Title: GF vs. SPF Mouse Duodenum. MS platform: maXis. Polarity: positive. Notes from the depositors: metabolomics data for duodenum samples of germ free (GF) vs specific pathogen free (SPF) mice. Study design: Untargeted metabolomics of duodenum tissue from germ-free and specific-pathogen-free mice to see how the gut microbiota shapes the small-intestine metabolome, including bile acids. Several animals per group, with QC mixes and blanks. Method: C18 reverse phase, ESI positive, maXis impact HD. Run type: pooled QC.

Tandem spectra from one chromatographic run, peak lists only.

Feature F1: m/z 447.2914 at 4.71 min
80.9446/96
90.9035/138
120.0280/117
164.9343/117
204.9294/117
210.0721/106
233.9418/150
235.9741/166
268.8553/150
293.1822/106
324.9199/174
327.2064/124
334.3756/183
364.9944/131
390.0536/98
414.9522/101
444.4473/106
447.2906/999

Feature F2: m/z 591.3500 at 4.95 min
68.0626/14
91.0523/30
117.0704/19
117.0933/13
133.0011/12
139.8287/13
179.0846/18
191.0862/19
204.0941/12
218.1231/12
232.0428/13
233.1323/135
234.1335/26
277.9437/12
278.1904/999
278.2704/15
279.1927/229
280.1995/18

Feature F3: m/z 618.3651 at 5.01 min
191.0850/70
192.0822/54
205.1009/56
233.1327/122
245.7261/72
278.1905/999
279.1904/205
280.1994/58
300.9053/62
327.1575/63
348.1282/72
371.8444/79
389.1839/57
425.9341/64
451.0230/67
484.2989/58
522.0285/54
592.4699/60

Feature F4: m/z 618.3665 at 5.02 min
151.1239/103
171.0066/87
179.0907/97
186.0523/90
191.0885/70
233.1328/207
234.9617/115
278.1900/999
279.1902/208
281.9646/109
311.9066/77
342.1118/95
391.0284/67
408.1216/121
410.9254/78
431.8860/86
478.0798/87
575.0969/72

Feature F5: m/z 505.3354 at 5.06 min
116.0222/64
143.0079/58
165.9751/63
191.0802/66
225.0527/74
232.9003/70
258.9903/80
278.1986/71
292.0229/63
323.0489/63
327.0736/72
332.9416/72
363.0907/63
382.8093/59
404.0475/63
423.2624/72
462.2315/68
505.3316/999

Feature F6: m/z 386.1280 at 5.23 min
108.0556/147
125.0582/138
126.0672/134
131.0594/136
131.0753/122
214.1019/136
229.1091/999
230.1153/430
230.1568/125
231.1228/134
234.8092/167
288.1194/147
294.0612/140
297.1500/151
320.1613/134
342.9614/127
369.2069/129
386.1246/291

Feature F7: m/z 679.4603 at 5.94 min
110.0690/153
134.9243/94
156.0433/111
174.9832/102
278.9518/105
306.9553/113
309.9017/92
349.8392/88
444.9801/94
450.0979/105
470.6547/92
502.9700/123
567.0735/102
578.1088/98
598.9796/105
615.0924/155
646.1797/92
679.4578/999

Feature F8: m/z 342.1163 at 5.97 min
163.0759/80
222.7800/105
241.1029/82
242.1206/86
268.0960/999
269.0989/135
270.1053/105
294.1053/84
296.0790/90
299.0794/110
314.0857/164
316.0814/348
319.0945/146
328.1007/409
333.1036/197
334.0956/276
335.1036/123
342.1152/261

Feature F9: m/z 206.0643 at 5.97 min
135.8239/154
145.0092/309
151.0797/265
175.0277/280
175.8043/294
181.0911/193
184.1131/999
185.1142/261
191.0965/145
191.1817/270
196.1054/232
197.0530/121

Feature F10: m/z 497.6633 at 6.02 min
268.0974/250
269.0973/89
286.1029/28
327.0844/100
328.0868/29
329.0779/21
336.1228/21
340.1024/126
341.0978/999
342.0990/194
343.0976/60
344.0998/33
368.9892/24
370.0742/56
371.0803/51
386.0701/137
387.0741/36
388.0789/34

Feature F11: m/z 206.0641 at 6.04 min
44.9817/236
57.9834/241
103.0061/350
128.8453/259
150.0966/132
151.8160/118
155.0663/209
156.0828/250
157.0828/159
161.1271/191
182.1439/213
183.1029/232
184.1100/999
184.1481/104
185.1123/164
195.8632/345

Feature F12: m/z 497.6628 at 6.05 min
268.0966/178
269.1039/54
315.0773/27
327.0786/78
328.0895/74
340.0939/33
341.0970/999
342.0414/37
342.0998/163
343.0965/36
370.0749/96
384.0778/32
386.0709/87
387.0735/36
390.0888/29
400.0731/36
414.0986/27
429.2332/35

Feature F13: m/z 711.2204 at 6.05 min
268.0954/39
314.1342/47
334.0914/35
336.1197/409
337.1237/120
388.0652/47
398.0902/958
399.0915/144
400.0942/67
401.1115/43
402.0407/32
404.0306/31
416.1003/999
416.2163/34
417.1041/244
418.1022/56
439.1132/37
711.2203/69

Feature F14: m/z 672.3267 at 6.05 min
65.9471/17
122.0179/15
128.9740/14
158.8892/17
185.1367/14
193.0635/15
203.1716/14
243.0093/14
268.0971/999
269.0997/265
270.1039/27
270.9923/15
275.7997/15
286.1064/83
314.1383/838
315.1418/178
316.1441/18
356.0915/24

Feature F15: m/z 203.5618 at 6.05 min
47.4381/494
50.3794/696
75.3452/494
129.0733/606
154.0654/618
184.1118/999
184.7690/303
186.2527/415

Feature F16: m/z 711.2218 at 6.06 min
87.0746/26
271.9740/25
336.0500/28
336.1194/305
337.1227/172
338.1357/26
398.0917/826
399.0951/242
400.0999/54
403.2129/26
416.1021/999
416.1931/41
417.1046/264
418.1023/71
419.0992/26
434.1158/32
490.6853/25
711.2241/77

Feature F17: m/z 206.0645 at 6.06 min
65.9069/573
84.9970/840
88.8701/865
89.9377/670
103.0077/451
104.0068/634
116.0501/743
120.0281/609
133.0353/451
133.9701/695
147.0463/987
153.0236/999
156.0905/621
167.0344/573
168.1642/414
180.0842/779
184.1127/889
185.1234/695

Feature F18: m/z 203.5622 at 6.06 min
94.0017/395
103.0057/443
109.8668/338
115.9644/524
117.0781/548
117.1534/644
128.9832/290
129.0261/346
143.9675/322
163.9454/411
170.0331/354
184.1131/999
190.1197/362

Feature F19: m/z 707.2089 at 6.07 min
138.0525/44
215.0133/64
215.7981/60
264.9973/52
292.2914/53
336.1191/999
336.1790/45
337.1235/313
338.1322/61
350.1850/49
373.0096/46
398.0918/686
416.1004/599
416.1694/107
417.1022/65
426.0792/57
447.0917/75
668.2577/53

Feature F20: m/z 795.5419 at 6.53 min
249.2589/154
253.1562/100
260.0436/100
267.1046/154
267.2671/116
273.0172/129
287.2189/211
357.1528/142
368.2638/100
376.7811/100
433.0926/120
540.0515/116
566.2447/102
607.5621/102
622.9454/140
653.1050/111
706.9640/100
795.5428/999

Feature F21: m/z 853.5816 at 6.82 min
175.1315/133
177.1115/93
252.1420/85
307.1013/77
336.1263/79
357.1566/81
409.1739/107
465.1290/172
466.3430/121
556.0971/119
688.0178/85
713.1669/115
738.9565/87
754.9177/83
813.0090/113
814.8806/101
814.9827/91
853.5806/999

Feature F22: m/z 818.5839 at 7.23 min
86.0943/108
116.9254/95
171.0324/95
184.0722/999
205.1003/110
215.0569/97
274.0793/101
293.2796/129
341.3068/105
370.8779/118
518.6262/106
524.7328/108
594.0804/97
612.0737/97
633.5775/340
633.6985/97
634.5836/288
675.7317/116

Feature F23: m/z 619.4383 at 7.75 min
99.1151/128
111.0828/114
138.0525/107
164.9191/112
204.0768/126
220.9415/121
295.8878/138
318.0982/119
321.2436/109
358.9850/140
365.9827/109
368.9053/119
376.2839/159
503.9333/145
506.7083/123
616.1625/135
616.4290/121
619.4377/999

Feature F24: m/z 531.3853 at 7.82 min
179.1918/71
209.0421/117
244.8818/84
283.9876/103
287.0274/113
307.2201/80
318.8468/109
320.1224/67
367.1094/78
373.1556/107
375.2359/101
387.2561/69
417.1422/105
433.0022/63
470.3961/126
512.3262/109
529.3333/73
531.3854/999

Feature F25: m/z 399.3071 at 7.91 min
216.9060/58
257.0742/96
296.2889/115
318.2007/55
319.9939/71
321.0829/77
356.1692/58
379.2468/84
397.3384/47
397.3899/34
399.3076/999

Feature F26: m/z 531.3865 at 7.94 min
91.0591/147
117.0901/163
133.0881/136
154.0805/125
157.1230/114
185.0154/117
210.0465/123
230.9026/117
233.1129/145
276.7948/165
309.2025/150
317.1773/139
355.2776/163
394.3216/161
396.9114/114
404.9754/141
481.1841/139
531.3853/999

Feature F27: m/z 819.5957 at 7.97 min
81.0807/109
109.1014/117
123.9426/93
164.9217/98
184.0730/999
185.0600/97
185.1100/139
186.0740/100
224.1115/98
292.3017/97
349.3079/97
618.6819/107
633.5762/258
634.5778/254
635.6522/97
636.5997/95
816.6408/190
817.6469/224

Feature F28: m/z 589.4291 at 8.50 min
117.1060/100
118.0911/88
135.0998/167
168.0816/160
185.8949/96
193.0968/115
233.1854/110
241.0457/117
243.0590/108
247.2046/93
250.9315/105
256.1572/139
281.2505/155
353.9408/103
415.7707/115
420.4206/93
586.3969/124
589.4326/999

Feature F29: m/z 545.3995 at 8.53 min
118.9893/102
153.9791/121
160.9783/100
163.1445/126
174.0508/80
184.0673/99
225.1868/110
231.1107/73
233.0640/79
243.1210/121
299.0074/80
309.1635/126
311.0117/100
323.0308/71
339.2093/113
366.8196/84
476.3722/73
545.4011/999

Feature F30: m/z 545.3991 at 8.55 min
111.1309/111
176.9792/115
219.2104/102
258.0504/130
305.1259/127
319.2513/82
368.7066/111
373.3165/92
379.2702/92
389.0062/90
443.9823/100
478.2314/136
508.3425/88
519.6949/79
540.5553/90
543.1419/82
543.3411/107
545.4006/999
